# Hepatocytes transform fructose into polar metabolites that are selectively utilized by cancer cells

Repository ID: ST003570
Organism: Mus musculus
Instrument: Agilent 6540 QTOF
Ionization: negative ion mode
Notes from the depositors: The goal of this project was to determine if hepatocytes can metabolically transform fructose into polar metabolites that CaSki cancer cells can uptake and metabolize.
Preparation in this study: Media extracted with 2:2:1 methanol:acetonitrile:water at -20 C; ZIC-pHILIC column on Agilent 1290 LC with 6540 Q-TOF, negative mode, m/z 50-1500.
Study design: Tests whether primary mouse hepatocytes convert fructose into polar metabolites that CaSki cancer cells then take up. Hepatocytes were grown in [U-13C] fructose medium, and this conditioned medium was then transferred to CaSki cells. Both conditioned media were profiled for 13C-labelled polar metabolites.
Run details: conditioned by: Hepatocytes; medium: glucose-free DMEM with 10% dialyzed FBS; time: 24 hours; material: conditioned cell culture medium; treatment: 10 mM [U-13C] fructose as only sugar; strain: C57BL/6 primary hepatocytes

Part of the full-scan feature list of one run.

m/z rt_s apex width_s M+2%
439.059 137 2.9e3 7 -
168.069 138 5.3e4 7 -
345.130 138 3.5e4 6 -
344.133 138 8.5e3 6 -
222.080 138 3.4e3 8 -
190.051 138 2.8e3 6 -
348.114 138 2.8e3 6 -
162.961 139 2.2e3 6 -
294.984 141 3.2e3 60 -
240.088 143 4.8e3 10 -
218.106 144 7.2e4 8 2
59.014 155 4.0e3 10 -
103.041 156 3.3e4 12 4
389.062 157 2.0e3 19 -
395.068 158 5.1e3 18 11
479.052 158 2.3e3 19 -
307.116 159 1.8e5 15 6
228.130 159 3.0e4 13 -
351.105 159 2.1e4 14 -
373.088 159 2.0e4 15 9
181.054 159 9.7e3 9 -
454.322 161 3.7e3 23 -
175.049 161 2.4e3 18 -
244.914 165 3.1e3 13 -
186.049 166 9.9e3 11 -
190.055 167 5.8e4 11 -
187.045 167 4.0e4 11 -
193.065 167 2.1e4 11 -
189.056 167 2.1e4 12 -
192.065 167 1.1e4 13 -
129.021 167 5.6e3 11 -
132.029 167 3.8e3 14 -
173.007 167 2.5e3 13 -
176.020 167 2.3e3 7 -
92.036 168 4.5e5 11 1
89.026 168 3.3e4 9 -
91.032 168 2.5e4 11 -
182.069 168 4.6e3 7 -
185.079 168 2.2e3 11 -
685.208 170 3.5e3 21 -
